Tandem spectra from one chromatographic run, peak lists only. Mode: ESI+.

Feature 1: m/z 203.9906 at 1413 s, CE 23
88.934, 17; 178.191, 16; 202.077, 88; 203.991, 100

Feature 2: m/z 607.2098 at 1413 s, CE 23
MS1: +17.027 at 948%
202.078, 100; 217.748, 22; 235.741, 24; 241.001, 20; 317.094, 20; 409.651, 24; 533.012, 24; 560.457, 21

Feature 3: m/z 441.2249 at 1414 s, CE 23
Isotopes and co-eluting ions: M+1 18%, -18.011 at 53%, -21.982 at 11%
51.053, 5; 165.025, 5; 201.884, 5; 202.078, 27; 327.884, 5; 384.075, 4; 431.213, 5; 441.224, 100

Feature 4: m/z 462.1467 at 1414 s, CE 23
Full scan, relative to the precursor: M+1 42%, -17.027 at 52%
104.982, 18; 202.078, 100; 208.195, 22; 346.302, 23

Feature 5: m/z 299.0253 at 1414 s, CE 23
111.045, 22; 139.133, 20; 180.139, 20; 202.078, 100; 281.051, 22

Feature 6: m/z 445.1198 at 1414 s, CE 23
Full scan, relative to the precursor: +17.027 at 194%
76.069, 21; 102.983, 20; 141.079, 28; 178.848, 21; 193.969, 22; 198.939, 20; 202.078, 100; 359.029, 41; 378.842, 23; 405.302, 24

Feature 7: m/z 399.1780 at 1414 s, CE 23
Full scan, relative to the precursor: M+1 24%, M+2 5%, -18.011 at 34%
97.114, 2; 180.860, 3; 202.078, 14; 250.284, 2; 399.178, 100

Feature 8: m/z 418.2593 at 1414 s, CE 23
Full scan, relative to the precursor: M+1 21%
74.983, 41; 169.091, 45; 202.078, 100; 259.303, 44; 313.747, 40

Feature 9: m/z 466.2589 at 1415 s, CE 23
176.042, 30; 185.786, 32; 202.078, 100; 251.128, 29; 280.777, 28; 412.186, 32; 413.431, 33

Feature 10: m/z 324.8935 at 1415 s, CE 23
65.895, 17; 78.990, 18; 120.030, 15; 123.002, 18; 133.111, 16; 154.065, 18; 187.946, 17; 202.078, 100; 214.998, 17

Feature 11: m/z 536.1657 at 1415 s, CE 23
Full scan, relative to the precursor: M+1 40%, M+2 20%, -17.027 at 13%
141.071, 22; 168.954, 23; 202.078, 100; 274.835, 25; 281.049, 29; 299.062, 100; 415.035, 41; 503.106, 38

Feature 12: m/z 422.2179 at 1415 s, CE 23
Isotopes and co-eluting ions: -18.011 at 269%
73.065, 22; 134.963, 26; 174.183, 22; 202.078, 100; 203.082, 23; 274.816, 23

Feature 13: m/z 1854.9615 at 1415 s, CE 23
202.078, 100; 235.230, 24; 380.716, 24; 414.528, 22; 588.776, 25; 1249.225, 25; 1697.998, 28

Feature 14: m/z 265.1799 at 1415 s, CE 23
51.382, 22; 64.286, 24; 68.631, 22; 75.647, 23; 77.816, 22; 79.856, 25; 94.439, 21; 120.409, 21; 159.736, 27; 202.078, 100; 265.180, 93

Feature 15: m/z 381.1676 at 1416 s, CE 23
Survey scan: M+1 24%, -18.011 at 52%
53.990, 8; 84.885, 6; 202.078, 27; 203.080, 8; 353.346, 8; 381.167, 100

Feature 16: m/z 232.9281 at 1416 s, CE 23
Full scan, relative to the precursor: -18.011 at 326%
53.061, 15; 56.066, 16; 59.012, 14; 60.986, 13; 69.051, 15; 154.859, 15; 163.972, 20; 185.191, 17; 202.078, 100; 214.918, 19; 232.927, 31

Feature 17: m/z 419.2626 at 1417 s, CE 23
54.922, 24; 104.103, 27; 108.869, 27; 162.041, 31; 166.132, 28; 202.078, 100; 216.874, 25; 223.917, 32; 277.231, 32; 350.892, 30

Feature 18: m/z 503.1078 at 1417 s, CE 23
58.977, 23; 62.984, 22; 167.056, 35; 169.180, 23; 177.230, 20; 202.078, 96; 279.227, 24; 281.051, 40; 299.062, 96; 415.037, 100; 431.816, 21

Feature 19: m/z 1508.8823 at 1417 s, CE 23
150.669, 25; 202.078, 100; 289.015, 26; 314.870, 35; 363.310, 24; 395.041, 23; 683.912, 28; 716.791, 27; 754.243, 26; 844.011, 27

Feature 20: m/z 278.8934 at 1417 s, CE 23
52.058, 23; 58.030, 21; 191.831, 23; 202.078, 100; 203.084, 36

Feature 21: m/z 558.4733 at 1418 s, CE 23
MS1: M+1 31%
72.008, 16; 72.975, 19; 141.879, 14; 202.077, 100; 205.025, 16; 470.142, 16

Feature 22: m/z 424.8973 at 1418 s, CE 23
62.022, 25; 100.091, 20; 202.078, 100; 230.955, 21; 323.400, 19

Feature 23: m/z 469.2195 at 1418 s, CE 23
202.078, 100; 229.956, 23; 380.463, 19; 406.180, 21; 469.219, 79

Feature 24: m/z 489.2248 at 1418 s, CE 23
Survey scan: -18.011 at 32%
70.021, 6; 102.980, 7; 202.077, 34; 303.693, 7; 312.345, 8; 323.271, 7; 433.161, 7; 489.225, 100

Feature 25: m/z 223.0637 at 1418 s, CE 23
129.091, 17; 166.154, 18; 202.078, 77; 223.063, 100

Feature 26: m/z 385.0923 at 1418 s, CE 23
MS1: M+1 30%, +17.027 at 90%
55.890, 8; 69.939, 8; 80.057, 9; 138.866, 8; 145.002, 8; 202.077, 44; 211.004, 8; 385.091, 100

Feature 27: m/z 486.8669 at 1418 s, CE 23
52.053, 20; 88.012, 22; 125.016, 20; 151.123, 18; 202.077, 100

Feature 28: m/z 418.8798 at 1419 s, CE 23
76.043, 18; 101.988, 18; 202.077, 100; 203.250, 19; 244.976, 18; 282.904, 34; 339.111, 16; 344.395, 18; 350.893, 35

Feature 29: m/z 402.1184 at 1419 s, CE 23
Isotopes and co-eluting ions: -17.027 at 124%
56.964, 23; 58.090, 23; 86.115, 23; 96.117, 22; 164.922, 25; 202.078, 100

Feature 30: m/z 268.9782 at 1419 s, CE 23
111.024, 25; 139.917, 25; 183.148, 27; 202.078, 100; 250.913, 25

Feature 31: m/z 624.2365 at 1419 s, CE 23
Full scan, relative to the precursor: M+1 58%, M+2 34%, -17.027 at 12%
167.758, 29; 176.694, 25; 202.077, 100; 215.590, 32; 234.139, 30; 322.908, 27; 478.645, 28

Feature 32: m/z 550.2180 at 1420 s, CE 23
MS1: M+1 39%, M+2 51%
66.024, 17; 77.944, 19; 110.869, 18; 151.114, 21; 202.078, 100; 228.139, 22; 308.774, 23; 452.531, 19; 480.840, 22

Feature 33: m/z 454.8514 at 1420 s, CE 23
71.071, 16; 147.116, 17; 148.982, 17; 192.858, 17; 202.078, 100; 318.877, 19; 430.087, 20

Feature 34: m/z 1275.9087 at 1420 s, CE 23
188.892, 17; 202.078, 100; 367.654, 17; 481.259, 18; 529.288, 19; 571.406, 19; 1018.298, 19

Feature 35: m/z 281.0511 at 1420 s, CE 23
67.050, 23; 70.087, 22; 81.909, 20; 131.994, 19; 167.845, 22; 169.031, 20; 202.077, 100; 281.051, 36

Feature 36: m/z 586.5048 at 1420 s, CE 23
110.860, 29; 202.078, 100; 231.861, 25; 322.354, 30

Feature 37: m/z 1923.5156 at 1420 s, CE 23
162.560, 22; 175.866, 23; 182.264, 21; 201.032, 22; 202.078, 100; 307.374, 24; 377.696, 26; 502.841, 27; 576.478, 21; 641.560, 24; 842.777, 25; 1285.207, 29; 1308.847, 27; 1309.053, 23; 1525.010, 24; 1596.266, 28

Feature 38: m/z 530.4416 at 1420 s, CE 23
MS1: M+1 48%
57.066, 17; 65.934, 17; 117.973, 16; 202.078, 100; 235.064, 18; 247.156, 19; 295.902, 17; 414.065, 19; 417.431, 19; 482.880, 18

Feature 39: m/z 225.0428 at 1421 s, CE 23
59.928, 22; 202.078, 100; 225.043, 90

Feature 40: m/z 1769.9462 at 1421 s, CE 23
196.114, 26; 202.078, 100; 215.639, 26; 247.006, 28; 286.056, 25; 422.426, 25; 460.710, 32; 530.536, 30; 619.632, 28; 946.220, 27; 1273.324, 30; 1445.261, 31

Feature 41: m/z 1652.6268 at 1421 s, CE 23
170.944, 26; 194.263, 22; 202.078, 100; 241.541, 28; 243.535, 22; 277.293, 25; 404.787, 24; 419.865, 22; 522.408, 28; 599.207, 22; 1173.573, 28; 1320.161, 25

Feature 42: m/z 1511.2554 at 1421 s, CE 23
152.367, 21; 195.719, 22; 202.077, 100; 306.518, 19; 347.050, 21; 407.488, 22; 663.495, 22; 689.578, 27; 694.855, 24; 1499.325, 27; 1503.490, 23

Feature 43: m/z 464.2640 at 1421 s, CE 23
58.038, 29; 160.818, 28; 202.078, 100; 363.084, 25

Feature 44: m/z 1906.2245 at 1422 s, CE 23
202.078, 100; 263.547, 21; 322.831, 27; 606.170, 27; 649.098, 30; 655.079, 24; 872.435, 28; 897.078, 22; 977.027, 27; 1078.181, 26; 1346.786, 24; 1475.517, 25; 1772.604, 29

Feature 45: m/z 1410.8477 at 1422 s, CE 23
175.840, 19; 202.068, 18; 202.078, 100; 206.942, 19; 350.143, 18; 377.393, 20; 542.735, 18; 547.737, 22; 647.936, 21; 677.777, 18; 727.081, 21; 1172.833, 20; 1359.387, 24

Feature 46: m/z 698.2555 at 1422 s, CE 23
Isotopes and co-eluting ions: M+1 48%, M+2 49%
202.077, 100; 221.084, 29; 239.095, 24; 240.070, 20; 243.000, 22; 295.103, 42; 369.122, 42; 548.921, 19; 607.849, 18

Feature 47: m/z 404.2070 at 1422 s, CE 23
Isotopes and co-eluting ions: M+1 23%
51.975, 21; 64.017, 30; 81.106, 21; 105.113, 25; 128.946, 22; 150.831, 25; 155.142, 22; 167.067, 23; 202.078, 100; 253.856, 23; 275.276, 23

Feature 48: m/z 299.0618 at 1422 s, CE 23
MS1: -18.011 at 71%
67.907, 20; 174.914, 22; 202.078, 100; 218.041, 21; 299.061, 21

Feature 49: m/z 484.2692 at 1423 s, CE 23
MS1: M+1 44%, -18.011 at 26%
74.920, 31; 96.107, 32; 142.932, 31; 202.078, 100; 204.092, 31; 484.276, 61

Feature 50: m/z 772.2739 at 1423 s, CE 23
80.948, 21; 102.006, 18; 190.921, 22; 202.077, 100; 203.082, 20; 360.677, 19; 369.122, 20; 371.818, 21; 378.298, 17; 534.323, 21

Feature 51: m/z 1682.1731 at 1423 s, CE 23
155.571, 30; 202.078, 100; 351.022, 32; 456.015, 36; 549.726, 38; 747.685, 32; 983.833, 37; 1053.412, 32; 1114.199, 33

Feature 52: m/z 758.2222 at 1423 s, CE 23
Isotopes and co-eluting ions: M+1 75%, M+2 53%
149.045, 7; 151.038, 4; 167.055, 9; 202.078, 23; 211.804, 4; 221.085, 12; 225.043, 6; 239.096, 14; 255.742, 4; 281.051, 28; 295.105, 6; 297.047, 5; 299.062, 100; 341.018, 8; 355.070, 38; 359.028, 37; 415.036, 44; 429.089, 53; 503.107, 50; 735.285, 4; 758.226, 8

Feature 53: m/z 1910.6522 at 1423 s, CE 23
191.409, 18; 202.078, 100; 225.071, 22; 229.759, 18; 251.011, 19; 307.610, 18; 528.164, 20; 1114.262, 22; 1299.871, 23

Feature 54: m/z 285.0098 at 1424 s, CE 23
202.078, 100; 204.831, 19

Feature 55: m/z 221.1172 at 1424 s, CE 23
61.066, 8; 74.057, 8; 88.914, 8; 90.977, 34; 91.118, 8; 202.078, 22; 209.056, 7; 221.117, 100

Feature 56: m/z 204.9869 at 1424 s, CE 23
62.961, 12; 66.032, 12; 67.058, 11; 88.978, 20; 94.886, 11; 101.010, 11; 194.039, 11; 202.078, 30; 204.987, 100

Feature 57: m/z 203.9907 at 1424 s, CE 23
60.898, 16; 72.953, 19; 94.091, 17; 158.017, 18; 179.165, 17; 202.078, 65; 203.991, 100

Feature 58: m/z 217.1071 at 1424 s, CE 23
65.033, 24; 65.036, 25; 134.066, 21; 155.070, 35; 175.944, 23; 202.078, 100; 217.106, 79

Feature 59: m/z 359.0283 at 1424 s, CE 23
71.979, 18; 73.010, 18; 89.018, 19; 95.963, 19; 121.101, 20; 145.943, 19; 173.790, 20; 202.078, 100

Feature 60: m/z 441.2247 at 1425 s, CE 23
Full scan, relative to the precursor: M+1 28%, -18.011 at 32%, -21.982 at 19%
60.937, 4; 62.948, 4; 65.992, 4; 79.871, 4; 125.948, 4; 202.077, 19; 271.704, 5; 387.245, 4; 441.224, 100

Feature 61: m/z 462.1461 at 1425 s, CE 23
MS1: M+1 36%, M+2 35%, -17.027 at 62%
102.085, 14; 180.049, 18; 202.078, 100; 371.300, 18

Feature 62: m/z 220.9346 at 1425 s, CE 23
50.062, 20; 57.898, 17; 63.949, 20; 90.977, 100; 202.078, 98

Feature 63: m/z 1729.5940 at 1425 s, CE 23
164.639, 31; 171.316, 24; 185.028, 28; 185.805, 29; 202.078, 100; 281.819, 27; 471.146, 32; 541.108, 33; 690.965, 28; 1222.428, 33; 1602.802, 31; 1712.949, 35

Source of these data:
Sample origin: Homo sapiens
Instrument: Thermo Orbitrap Exploris 240
Sample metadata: time: 24 hours post infection; treatment: HCMV infection (TB40/E-GFP); strain: HFF-hTERT fibroblasts; material: cultured fibroblast cells; chromatography: Reversed phase; Phenomenex Kinetex C18 (100 x 2.1mm,2.6um)
Project: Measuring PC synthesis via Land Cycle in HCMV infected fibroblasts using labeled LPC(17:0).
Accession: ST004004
